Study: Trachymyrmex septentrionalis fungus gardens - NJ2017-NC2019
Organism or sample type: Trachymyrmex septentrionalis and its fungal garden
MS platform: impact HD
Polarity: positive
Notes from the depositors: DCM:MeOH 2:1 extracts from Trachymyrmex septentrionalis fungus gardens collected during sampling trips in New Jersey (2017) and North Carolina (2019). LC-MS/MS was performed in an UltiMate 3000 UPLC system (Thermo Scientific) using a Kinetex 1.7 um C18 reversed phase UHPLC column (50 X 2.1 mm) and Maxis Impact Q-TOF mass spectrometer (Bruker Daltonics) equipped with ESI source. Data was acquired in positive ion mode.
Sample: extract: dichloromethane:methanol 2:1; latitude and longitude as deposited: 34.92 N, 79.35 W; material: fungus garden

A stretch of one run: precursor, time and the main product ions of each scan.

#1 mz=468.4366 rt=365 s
    95.0512 / 6
    102.0593 / 13
    107.0534 / 8
    109.0694 / 7
    121.0715 / 7
    133.0729 / 33
    159.0922 / 9
    171.0914 / 7
    184.0515 / 7
    311.2812 / 65
    312.2903 / 14
    328.3095 / 17
    368.3441 / 100
    369.3483 / 29
    453.3378 / 7
    465.3282 / 12
    466.3382 / 8
    468.4362 / 66

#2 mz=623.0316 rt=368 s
    289.9290 / 6
    331.9421 / 9
    351.9498 / 6
    353.9460 / 4
    393.9635 / 16
    413.9698 / 9
    415.9649 / 11
    455.9830 / 14
    457.9777 / 6
    475.9883 / 17
    477.9845 / 30
    540.0031 / 78
    541.0071 / 9
    558.0151 / 27
    623.0313 / 100

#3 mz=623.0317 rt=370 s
    289.9279 / 6
    291.9252 / 4
    331.9426 / 10
    351.9502 / 7
    352.9340 / 4
    353.9457 / 4
    373.9559 / 4
    393.9628 / 19
    413.9703 / 12
    415.9655 / 12
    455.9817 / 18
    457.9795 / 4
    475.9890 / 17
    477.9845 / 34
    540.0035 / 85
    541.0049 / 11
    558.0151 / 27
    623.0311 / 100

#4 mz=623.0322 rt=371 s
    287.9341 / 4
    289.9296 / 7
    291.9259 / 4
    311.9365 / 4
    331.9417 / 10
    351.9521 / 7
    353.9419 / 4
    393.9628 / 16
    413.9704 / 13
    415.9642 / 12
    455.9808 / 17
    457.9775 / 5
    475.9885 / 18
    477.9856 / 35
    540.0037 / 93
    541.0064 / 10
    558.0156 / 28
    623.0319 / 100

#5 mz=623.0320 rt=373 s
    269.9214 / 4
    289.9292 / 6
    290.9137 / 4
    331.9421 / 10
    333.9392 / 3
    351.9499 / 7
    393.9622 / 16
    395.9607 / 4
    413.9703 / 12
    415.9652 / 11
    455.9828 / 16
    457.9805 / 5
    475.9897 / 17
    477.9854 / 28
    540.0036 / 85
    541.0042 / 10
    558.0151 / 25
    623.0320 / 100

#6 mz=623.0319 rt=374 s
    287.9359 / 4
    289.9294 / 6
    331.9430 / 12
    333.9395 / 4
    351.9500 / 9
    353.9449 / 5
    393.9620 / 23
    395.9580 / 5
    413.9698 / 16
    415.9649 / 13
    455.9827 / 17
    457.9788 / 5
    475.9909 / 22
    477.9843 / 39
    540.0035 / 99
    541.0075 / 10
    558.0146 / 33
    623.0311 / 100

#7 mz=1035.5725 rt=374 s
    259.1527 / 34
    260.1579 / 13
    475.1905 / 11
    489.2053 / 24
    561.2681 / 18
    593.2761 / 81
    594.2809 / 15
    637.2989 / 11
    693.3605 / 12
    766.4293 / 12
    936.5740 / 14
    969.5772 / 50
    970.5839 / 31
    971.5934 / 12
    1002.5756 / 73
    1003.5773 / 48
    1004.5765 / 14
    1035.5726 / 100

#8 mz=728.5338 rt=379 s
    94.0306 / 18
    167.1193 / 42
    184.0518 / 51
    243.1954 / 15
    260.2214 / 42
    264.2183 / 17
    272.2429 / 21
    276.2173 / 100
    277.2027 / 22
    277.2189 / 22
    294.2297 / 42
    336.2761 / 16
    364.3148 / 18
    514.4592 / 21
    530.4529 / 31
    532.4724 / 19
    548.4649 / 65
    549.4649 / 23

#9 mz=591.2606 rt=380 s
    319.2132 / 15
    320.2150 / 3
    447.2062 / 3
    459.2163 / 2
    473.2327 / 3
    487.2384 / 2
    505.2240 / 4
    528.4358 / 17
    529.4368 / 2
    531.2369 / 47
    532.2404 / 21
    533.2513 / 23
    534.2527 / 5
    565.2733 / 3
    574.4423 / 10
    575.4465 / 3
    589.4431 / 43
    591.2592 / 100

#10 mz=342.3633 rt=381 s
    97.0313 / 2
    284.2810 / 3
    324.3520 / 32
    325.3506 / 6
    340.3534 / 3
    342.3624 / 100

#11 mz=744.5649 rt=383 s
    131.0570 / 26
    184.0498 / 72
    231.1933 / 23
    257.2098 / 32
    260.2218 / 72
    272.2415 / 100
    273.2478 / 19
    274.2395 / 32
    275.2230 / 67
    278.2346 / 41
    292.2498 / 55
    514.4583 / 53
    528.4794 / 22
    532.4678 / 36
    546.4858 / 47
    547.4879 / 26
    564.4979 / 30
    566.4787 / 21

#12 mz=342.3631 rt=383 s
    85.0637 / 3
    284.2808 / 4
    324.3506 / 19
    325.3553 / 6
    340.3845 / 2
    342.3621 / 100

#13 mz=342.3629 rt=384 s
    93.0350 / 3
    137.0698 / 2
    284.2768 / 2
    324.3504 / 27
    325.3525 / 3
    342.3620 / 100

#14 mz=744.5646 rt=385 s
    131.0572 / 18
    135.0877 / 17
    184.0500 / 57
    254.2302 / 21
    257.2106 / 29
    260.2211 / 34
    272.2434 / 100
    274.2403 / 39
    275.2233 / 54
    276.2216 / 15
    280.2519 / 32
    292.2497 / 51
    310.2614 / 15
    385.2274 / 21
    546.4861 / 51
    547.4907 / 19
    564.4946 / 38
    566.4787 / 15

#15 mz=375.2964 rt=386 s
    157.0752 / 41
    181.0756 / 10
    195.0941 / 23
    197.1085 / 15
    208.1048 / 14
    209.1122 / 27
    210.1188 / 12
    211.1284 / 14
    221.1114 / 14
    222.1228 / 9
    223.1299 / 30
    234.1236 / 13
    235.1316 / 53
    236.1376 / 14
    249.1471 / 75
    250.1546 / 68
    251.1605 / 43
    375.2956 / 100

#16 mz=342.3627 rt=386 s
    324.3525 / 19
    325.3570 / 7
    342.3616 / 100

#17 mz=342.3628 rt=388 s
    324.3535 / 22
    325.3551 / 6
    340.3868 / 5
    342.3626 / 100

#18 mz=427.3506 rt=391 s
    95.0514 / 20
    109.0689 / 22
    133.0730 / 11
    135.0895 / 24
    145.0730 / 20
    147.0897 / 12
    149.0715 / 14
    159.0915 / 12
    161.1081 / 15
    175.0877 / 10
    175.1242 / 11
    177.1406 / 10
    189.1427 / 10
    199.1277 / 11
    201.1426 / 10
    273.2065 / 25
    409.3421 / 15
    427.3505 / 100

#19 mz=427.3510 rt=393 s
    95.0517 / 23
    107.0538 / 19
    119.0545 / 22
    121.0715 / 31
    123.0865 / 20
    133.0729 / 32
    135.0891 / 26
    145.0733 / 35
    147.0903 / 40
    159.0917 / 37
    161.1081 / 27
    163.1234 / 23
    175.0885 / 23
    177.1404 / 24
    269.1747 / 20
    273.2066 / 22
    409.3431 / 25
    427.3508 / 100

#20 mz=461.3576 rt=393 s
    95.0512 / 18
    107.0528 / 18
    121.0704 / 17
    133.0733 / 25
    145.0739 / 35
    147.0905 / 25
    153.0648 / 21
    159.0923 / 36
    161.1078 / 28
    187.1259 / 16
    201.1448 / 17
    241.1787 / 20
    381.3437 / 100
    382.3472 / 20
    399.3546 / 44
    409.3403 / 39
    427.3494 / 65
    459.3179 / 29

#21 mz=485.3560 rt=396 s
    93.0346 / 8
    95.0509 / 8
    133.0744 / 10
    135.0874 / 10
    147.0515 / 7
    161.1062 / 9
    163.0512 / 6
    163.1215 / 7
    165.0649 / 7
    169.0591 / 7
    219.0031 / 19
    228.2154 / 7
    376.1931 / 8
    444.3812 / 10
    467.3452 / 11
    468.3491 / 8
    483.3397 / 100
    485.3554 / 97

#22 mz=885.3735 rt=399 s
    91.0203 / 7
    119.0545 / 61
    441.3671 / 42
    442.3698 / 22
    445.3237 / 8
    515.2412 / 19
    575.2644 / 61
    576.2671 / 19
    649.2108 / 25
    650.2161 / 12
    689.2446 / 27
    690.2460 / 11
    767.2938 / 46
    768.2948 / 28
    769.2975 / 9
    807.3251 / 34
    808.3273 / 19
    885.3741 / 100

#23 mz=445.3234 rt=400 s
    107.0531 / 5
    109.0692 / 7
    121.0719 / 5
    133.0728 / 8
    145.0740 / 7
    147.0898 / 7
    149.0699 / 6
    165.0661 / 8
    167.0462 / 6
    189.1071 / 4
    191.1548 / 4
    385.2990 / 95
    386.3037 / 24
    387.3026 / 4
    428.3477 / 4
    442.3692 / 33
    443.3676 / 8
    445.3232 / 100

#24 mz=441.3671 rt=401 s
    109.0687 / 9
    121.0715 / 9
    133.0715 / 6
    135.0883 / 10
    137.1035 / 9
    147.0894 / 6
    149.0699 / 16
    149.1061 / 6
    177.1406 / 6
    189.1409 / 7
    191.1576 / 9
    207.1545 / 7
    233.1725 / 6
    287.2239 / 10
    301.2031 / 6
    385.2985 / 21
    439.3511 / 100
    441.3662 / 52

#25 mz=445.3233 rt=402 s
    119.0573 / 3
    121.0706 / 3
    135.0884 / 3
    147.0906 / 3
    149.0698 / 2
    159.0926 / 2
    165.0675 / 5
    269.1740 / 2
    287.1854 / 4
    381.3408 / 2
    385.2992 / 88
    386.3031 / 25
    387.3069 / 3
    409.3407 / 2
    427.3533 / 4
    442.3700 / 6
    443.3297 / 4
    445.3224 / 100

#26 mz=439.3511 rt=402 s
    95.0520 / 6
    107.0527 / 5
    109.0689 / 8
    121.0720 / 7
    135.0884 / 8
    137.1060 / 5
    149.0689 / 9
    149.1065 / 6
    159.0921 / 6
    163.1234 / 8
    189.1415 / 7
    191.1580 / 9
    205.1724 / 5
    233.1722 / 7
    287.2248 / 9
    301.2053 / 6
    423.3553 / 6
    439.3513 / 100

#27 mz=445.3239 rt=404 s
    95.0520 / 5
    109.0695 / 5
    121.0704 / 6
    123.0865 / 5
    135.0890 / 6
    145.0747 / 7
    147.0892 / 8
    159.0902 / 6
    171.0924 / 5
    191.0869 / 5
    251.1618 / 5
    287.1886 / 5
    385.2998 / 100
    386.3019 / 27
    427.3513 / 12
    428.3527 / 5
    443.3302 / 5
    445.3232 / 93

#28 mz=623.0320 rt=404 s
    269.9223 / 4
    289.9290 / 7
    291.9265 / 4
    331.9427 / 9
    333.9388 / 4
    351.9493 / 7
    373.9554 / 3
    393.9633 / 18
    413.9706 / 10
    415.9660 / 12
    455.9822 / 16
    457.9778 / 4
    475.9886 / 20
    477.9851 / 31
    540.0038 / 82
    541.0062 / 8
    558.0146 / 28
    623.0319 / 100

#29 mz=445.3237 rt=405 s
    93.0353 / 6
    95.0518 / 5
    109.0678 / 6
    121.0704 / 5
    133.0720 / 5
    145.0742 / 6
    157.0770 / 4
    159.0920 / 7
    161.1079 / 4
    173.1087 / 5
    253.1775 / 4
    287.1877 / 5
    385.2992 / 91
    386.3022 / 18
    387.3100 / 7
    427.3502 / 5
    443.3381 / 6
    445.3231 / 100

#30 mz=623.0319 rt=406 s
    269.9218 / 4
    289.9290 / 5
    331.9442 / 8
    351.9507 / 7
    393.9628 / 17
    395.9603 / 4
    413.9707 / 12
    415.9650 / 10
    455.9823 / 17
    457.9816 / 4
    475.9898 / 18
    477.9848 / 33
    540.0037 / 86
    541.0078 / 10
    558.0151 / 28
    623.0317 / 100

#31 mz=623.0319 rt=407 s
    287.9334 / 5
    289.9294 / 6
    290.9133 / 5
    331.9430 / 11
    351.9513 / 8
    353.9456 / 5
    393.9632 / 21
    413.9699 / 14
    415.9665 / 10
    455.9822 / 17
    457.9787 / 6
    475.9905 / 22
    477.9849 / 37
    478.9845 / 4
    540.0038 / 94
    541.0065 / 11
    558.0147 / 29
    623.0311 / 100

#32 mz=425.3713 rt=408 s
    95.0512 / 78
    107.0529 / 79
    109.0689 / 89
    121.0714 / 91
    123.0876 / 71
    133.0729 / 63
    135.0878 / 76
    147.0897 / 100
    149.1066 / 75
    159.0915 / 63
    161.1068 / 54
    175.1240 / 58
    180.9589 / 53
    189.1417 / 55
    194.9747 / 80
    212.9879 / 66
    228.9816 / 77
    423.3128 / 54

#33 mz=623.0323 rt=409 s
    289.9299 / 5
    331.9424 / 10
    351.9503 / 6
    353.9471 / 4
    393.9636 / 17
    395.9581 / 4
    413.9712 / 12
    415.9666 / 10
    455.9811 / 17
    457.9782 / 5
    475.9891 / 17
    477.9851 / 33
    540.0038 / 86
    541.0076 / 9
    558.0150 / 27
    623.0312 / 100

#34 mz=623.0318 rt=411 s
    289.9294 / 6
    331.9431 / 10
    351.9507 / 7
    393.9630 / 19
    413.9702 / 10
    415.9652 / 11
    455.9831 / 18
    457.9787 / 6
    475.9887 / 20
    477.9844 / 34
    540.0036 / 88
    541.0073 / 10
    558.0148 / 28
    623.0316 / 100

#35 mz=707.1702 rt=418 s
    184.0511 / 14
    223.0444 / 6
    225.0396 / 5
    281.0333 / 5
    285.9968 / 6
    299.0464 / 7
    301.0460 / 11
    355.0607 / 11
    356.0587 / 8
    357.0565 / 22
    358.0586 / 5
    360.0208 / 6
    361.0156 / 7
    373.0860 / 5
    431.0778 / 5
    704.4764 / 5
    705.4890 / 7
    707.1701 / 100

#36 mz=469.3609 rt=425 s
    109.0691 / 6
    133.0718 / 6
    135.0883 / 4
    147.0923 / 6
    151.0862 / 4
    159.0943 / 4
    161.1065 / 6
    189.1423 / 5
    191.1581 / 7
    212.2162 / 8
    217.1766 / 5
    237.0947 / 4
    296.3158 / 7
    466.4936 / 6
    466.5283 / 5
    467.3293 / 5
    467.4948 / 4
    469.3606 / 100

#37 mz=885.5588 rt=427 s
    473.2312 / 2
    487.2399 / 2
    515.2414 / 12
    516.2513 / 2
    547.2670 / 6
    548.2708 / 2
    575.2651 / 40
    576.2673 / 14
    577.2647 / 3
    593.2735 / 3
    825.5294 / 3
    826.5367 / 2
    827.5480 / 3
    869.5671 / 4
    870.5664 / 2
    883.6058 / 3
    883.7074 / 2
    885.5564 / 100

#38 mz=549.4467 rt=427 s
    109.0708 / 2
    149.1074 / 2
    237.0932 / 2
    260.2211 / 4
    293.1948 / 23
    294.1948 / 6
    296.3163 / 8
    347.2081 / 2
    415.3048 / 2
    493.9951 / 3
    534.5916 / 2
    546.3555 / 2
    546.4368 / 2
    547.3265 / 2
    547.3643 / 4
    547.4241 / 10
    547.4910 / 2
    549.4459 / 100

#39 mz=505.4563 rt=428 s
    121.0701 / 1
    253.1992 / 1
    415.3122 / 1
    430.3724 / 1
    445.3250 / 1
    469.3528 / 1
    490.4652 / 1
    502.3951 / 1
    502.4353 / 1
    502.4949 / 1
    503.2958 / 1
    503.3599 / 2
    503.4404 / 37
    505.4549 / 100

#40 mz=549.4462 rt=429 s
    120.9978 / 4
    181.0654 / 3
    282.2682 / 5
    293.1956 / 25
    294.2088 / 4
    296.3186 / 8
    298.3328 / 3
    431.2673 / 3
    529.4209 / 3
    530.4089 / 4
    546.4351 / 10
    547.3479 / 5
    547.4336 / 30
    549.4462 / 100

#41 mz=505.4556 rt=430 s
    502.4257 / 1
    503.3629 / 1
    503.4393 / 40
    505.4554 / 100

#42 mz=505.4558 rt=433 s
    502.4189 / 1
    503.4400 / 82
    505.4551 / 100

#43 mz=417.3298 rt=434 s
    81.0324 / 21
    95.0503 / 15
    107.0536 / 7
    108.9964 / 24
    109.0694 / 16
    119.0555 / 7
    127.0091 / 100
    128.0113 / 6
    137.1048 / 18
    141.0286 / 14
    153.0287 / 54
    155.0443 / 7
    169.0605 / 7
    183.0818 / 8
    197.0940 / 6
    211.1126 / 5
    281.1970 / 31
    282.2004 / 6

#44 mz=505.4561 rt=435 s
    301.1587 / 1
    502.4248 / 2
    503.3631 / 2
    503.4392 / 100
    505.4554 / 41

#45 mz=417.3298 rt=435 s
    81.0337 / 10
    95.0529 / 4
    107.0526 / 2
    108.9962 / 4
    109.0706 / 4
    119.0548 / 5
    125.0304 / 4
    127.0098 / 17
    137.1054 / 10
    141.0262 / 6
    153.0284 / 100
    154.0318 / 5
    155.0441 / 3
    197.0992 / 2
    211.1136 / 2
    281.1952 / 12
    415.3040 / 2
    415.3564 / 2

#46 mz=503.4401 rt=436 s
    255.2170 / 2
    301.1620 / 5
    353.0577 / 1
    500.3751 / 1
    500.4415 / 1
    501.4224 / 23
    503.4409 / 100

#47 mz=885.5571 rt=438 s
    409.2230 / 1
    437.1862 / 3
    438.1870 / 1
    459.2172 / 1
    515.2496 / 2
    547.2708 / 2
    575.2643 / 10
    575.3328 / 1
    576.2637 / 3
    593.2704 / 1
    722.6277 / 2
    825.5381 / 5
    826.5359 / 1
    827.5450 / 2
    828.5495 / 1
    882.6277 / 1
    883.6063 / 1
    885.5577 / 100

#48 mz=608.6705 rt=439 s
    149.1046 / 1
    296.3182 / 24
    297.3223 / 7
    300.3135 / 2
    324.3468 / 2
    338.3669 / 2
    352.3857 / 20
    353.3891 / 6
    356.3815 / 3
    433.3006 / 2
    590.6659 / 6
    591.6584 / 3
    592.6718 / 2
    605.4250 / 3
    605.4669 / 3
    606.4190 / 2
    606.4696 / 3
    608.6708 / 100

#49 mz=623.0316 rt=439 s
    269.9209 / 4
    287.9325 / 4
    289.9289 / 6
    291.9258 / 4
    331.9440 / 11
    351.9507 / 7
    373.9577 / 4
    393.9627 / 19
    413.9704 / 13
    415.9655 / 12
    455.9830 / 18
    457.9785 / 6
    475.9893 / 22
    477.9863 / 33
    540.0041 / 88
    541.0073 / 9
    558.0146 / 28
    623.0319 / 100

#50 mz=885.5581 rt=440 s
    437.1887 / 5
    438.1917 / 1
    515.2414 / 2
    547.2736 / 1
    548.2791 / 1
    575.2612 / 7
    576.2668 / 3
    593.2673 / 1
    722.6324 / 2
    825.5306 / 2
    826.5374 / 1
    827.5568 / 1
    828.5549 / 1
    869.5718 / 1
    881.6094 / 1
    882.6235 / 1
    883.6196 / 2
    885.5579 / 100

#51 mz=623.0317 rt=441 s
    125.9620 / 5
    289.9297 / 7
    331.9429 / 12
    351.9487 / 8
    353.9455 / 5
    373.9557 / 5
    393.9628 / 20
    413.9710 / 13
    415.9658 / 12
    455.9822 / 17
    457.9773 / 5
    475.9898 / 20
    477.9854 / 32
    478.9811 / 5
    540.0035 / 85
    541.0049 / 10
    558.0140 / 27
    623.0314 / 100

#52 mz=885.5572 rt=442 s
    123.0867 / 1
    437.1843 / 4
    438.1884 / 1
    515.2409 / 1
    547.2679 / 4
    548.2747 / 1
    575.2625 / 9
    576.2708 / 3
    593.2799 / 1
    722.6227 / 2
    723.6403 / 1
    825.5410 / 2
    826.5364 / 2
    827.5322 / 2
    869.5673 / 1
    882.6444 / 1
    883.6252 / 1
    885.5582 / 100

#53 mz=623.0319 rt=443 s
    269.9214 / 5
    289.9295 / 5
    331.9438 / 11
    351.9504 / 6
    353.9450 / 4
    393.9628 / 19
    395.9600 / 4
    413.9703 / 12
    415.9652 / 11
    455.9826 / 15
    457.9764 / 4
    475.9886 / 17
    477.9861 / 34
    540.0038 / 86
    541.0065 / 9
    558.0147 / 27
    621.4473 / 4
    623.0319 / 100

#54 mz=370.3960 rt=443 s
    93.0362 / 2
    266.9842 / 2
    284.9944 / 4
    326.3296 / 2
    352.3847 / 22
    353.3840 / 6
    368.3798 / 21
    370.3948 / 100

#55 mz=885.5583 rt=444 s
    243.1942 / 1
    437.1880 / 5
    515.2501 / 2
    516.2626 / 1
    547.2690 / 4
    548.2679 / 2
    575.2668 / 15
    576.2684 / 4
    593.2791 / 2
    722.6276 / 2
    825.5347 / 3
    826.5305 / 2
    827.5516 / 2
    828.5679 / 1
    881.6873 / 1
    883.6114 / 2
    883.7109 / 1
    885.5563 / 100

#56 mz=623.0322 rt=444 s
    289.9296 / 8
    331.9425 / 11
    351.9510 / 7
    353.9459 / 4
    393.9621 / 20
    395.9588 / 5
    413.9706 / 13
    415.9657 / 14
    455.9820 / 20
    457.9789 / 6
    475.9889 / 18
    477.9854 / 34
    540.0036 / 93
    541.0069 / 9
    558.0146 / 31
    621.4480 / 6
    621.5060 / 5
    623.0319 / 100

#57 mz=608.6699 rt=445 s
    197.0607 / 2
    296.3195 / 21
    297.3202 / 5
    300.3147 / 1
    338.3676 / 2
    352.3839 / 15
    353.3897 / 5
    356.3789 / 2
    433.3040 / 6
    434.3023 / 3
    590.6597 / 7
    591.6660 / 3
    605.4155 / 6
    605.4872 / 2
    606.4252 / 5
    606.4721 / 2
    606.6470 / 1
    608.6707 / 100

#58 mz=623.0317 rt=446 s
    287.9349 / 4
    289.9300 / 5
    331.9443 / 8
    351.9506 / 6
    353.9449 / 4
    393.9622 / 16
    413.9695 / 10
    415.9664 / 13
    455.9828 / 16
    457.9775 / 5
    475.9888 / 16
    477.9850 / 29
    540.0031 / 83
    541.0070 / 10
    558.0151 / 30
    621.4515 / 5
    621.5045 / 7
    623.0311 / 100

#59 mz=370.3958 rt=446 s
    130.1306 / 1
    299.0443 / 1
    312.3112 / 2
    326.3271 / 2
    352.3836 / 23
    353.3888 / 7
    354.3918 / 2
    368.3809 / 31
    368.4194 / 6
    370.3957 / 100

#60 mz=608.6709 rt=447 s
    195.0746 / 1
    282.3023 / 1
    290.2323 / 1
    296.3176 / 18
    297.3205 / 4
    300.3127 / 2
    351.1831 / 1
    352.3849 / 17
    353.3878 / 4
    356.3835 / 3
    357.3782 / 1
    433.3022 / 5
    434.2997 / 1
    590.6605 / 6
    591.6572 / 3
    605.4197 / 6
    606.4199 / 3
    608.6702 / 100

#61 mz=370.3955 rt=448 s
    268.9780 / 2
    284.9946 / 1
    352.3840 / 26
    353.3844 / 5
    368.3781 / 24
    370.3950 / 100

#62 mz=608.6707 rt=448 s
    296.3178 / 14
    297.3220 / 3
    300.3146 / 2
    324.3501 / 2
    352.3838 / 22
    353.3909 / 5
    355.0593 / 2
    356.3816 / 2
    433.3020 / 4
    434.3032 / 2
    590.6591 / 6
    591.6598 / 3
    605.4141 / 3
    605.4696 / 2
    605.5155 / 2
    606.4218 / 4
    606.5103 / 2
    608.6697 / 100

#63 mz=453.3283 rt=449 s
    97.0698 / 6
    109.0717 / 5
    121.0695 / 7
    123.0118 / 6
    123.0868 / 8
    135.0888 / 7
    187.0136 / 100
    188.0160 / 19
    189.1452 / 5
    191.1573 / 16
    205.0264 / 6
    301.2377 / 5
    408.4048 / 5
    409.3454 / 5
    423.3595 / 7
    437.3698 / 5
    451.2202 / 8
    453.3260 / 12

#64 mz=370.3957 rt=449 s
    93.0351 / 1
    109.0677 / 2
    121.0701 / 2
    200.1749 / 1
    284.9975 / 1
    312.3177 / 1
    352.3839 / 21
    353.3870 / 6
    368.3821 / 16
    370.3952 / 100

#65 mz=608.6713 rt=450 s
    123.0111 / 1
    296.3177 / 20
    297.3224 / 4
    300.3126 / 3
    324.3497 / 1
    351.1835 / 4
    352.3842 / 18
    353.3849 / 4
    433.3102 / 1
    443.3414 / 1
    565.3807 / 1
    588.4617 / 2
    590.6587 / 6
    591.6625 / 4
    605.4235 / 2
    605.4682 / 3
    606.4716 / 3
    608.6700 / 100

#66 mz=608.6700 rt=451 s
    123.0114 / 1
    296.3187 / 18
    297.3207 / 4
    300.3144 / 1
    324.3517 / 1
    338.3668 / 1
    351.1852 / 1
    352.3851 / 19
    353.3882 / 6
    356.3813 / 1
    357.3864 / 1
    590.6591 / 6
    591.6573 / 1
    605.4268 / 2
    605.4781 / 2
    606.4735 / 2
    606.6481 / 1
    608.6699 / 100

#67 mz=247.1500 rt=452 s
    83.0226 / 6
    107.0279 / 8
    124.0567 / 100
    125.0593 / 8
    148.0610 / 30
    165.0902 / 12
    189.0982 / 3

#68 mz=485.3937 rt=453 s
    81.0332 / 23
    95.0511 / 36
    107.0524 / 21
    108.9957 / 42
    109.0689 / 49
    121.0340 / 59
    121.0706 / 36
    123.0871 / 31
    127.0099 / 100
    135.0881 / 53
    138.0628 / 16
    141.0285 / 18
    149.1061 / 72
    205.1756 / 54
    281.1970 / 35
    283.2500 / 17
    482.5170 / 15
    483.3736 / 15

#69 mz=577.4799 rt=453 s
    95.0161 / 4
    268.2860 / 6
    282.2626 / 3
    293.1948 / 30
    294.1961 / 7
    296.3176 / 9
    317.1988 / 6
    318.1983 / 11
    324.3533 / 9
    325.3589 / 3
    371.2137 / 3
    497.2787 / 3
    562.6287 / 8
    574.4570 / 14
    575.3806 / 3
    575.4156 / 6
    575.4624 / 31
    577.4800 / 100

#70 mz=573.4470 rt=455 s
    93.0353 / 5
    195.0785 / 4
    251.1108 / 4
    282.2665 / 4
    293.1232 / 3
    317.1965 / 64
    318.1980 / 15
    411.3536 / 18
    412.3612 / 4
    555.5056 / 3
    570.4146 / 3
    570.4577 / 4
    571.3266 / 4
    571.4299 / 19
    573.4467 / 100

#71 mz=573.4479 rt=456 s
    108.0561 / 2
    145.0762 / 3
    195.0794 / 3
    251.1832 / 2
    317.1967 / 64
    318.2023 / 18
    411.3564 / 8
    412.3639 / 2
    473.3560 / 3
    570.4709 / 3
    570.5214 / 3
    570.5696 / 2
    571.3642 / 2
    571.4324 / 14
    571.4913 / 4
    573.4478 / 100

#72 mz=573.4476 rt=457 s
    123.0112 / 2
    127.0108 / 3
    135.0879 / 2
    157.0747 / 2
    190.0292 / 2
    317.1967 / 47
    318.2006 / 13
    411.3537 / 8
    412.3636 / 4
    473.3538 / 3
    554.5093 / 2
    570.4210 / 3
    570.5025 / 2
    570.5734 / 3
    571.4296 / 11
    571.4667 / 10
    573.4467 / 100

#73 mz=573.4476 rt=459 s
    105.0366 / 2
    109.0682 / 3
    123.0852 / 3
    181.0599 / 3
    195.0833 / 3
    235.0776 / 2
    267.1059 / 3
    317.1977 / 51
    318.2010 / 11
    411.3574 / 6
    473.3595 / 6
    474.3571 / 2
    570.4883 / 3
    570.5224 / 3
    570.5708 / 3
    571.4287 / 9
    571.4957 / 4
    573.4464 / 100

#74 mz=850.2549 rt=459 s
    167.0315 / 10
    223.0453 / 13
    224.0462 / 10
    284.9961 / 17
    297.0701 / 12
    299.0495 / 35
    300.0485 / 12
    341.0091 / 10
    355.0609 / 100
    356.0602 / 36
    357.0580 / 20
    359.0183 / 33
    360.0213 / 8
    371.0923 / 35
    372.0938 / 15
    373.0852 / 9
    429.0821 / 24
    445.1130 / 10
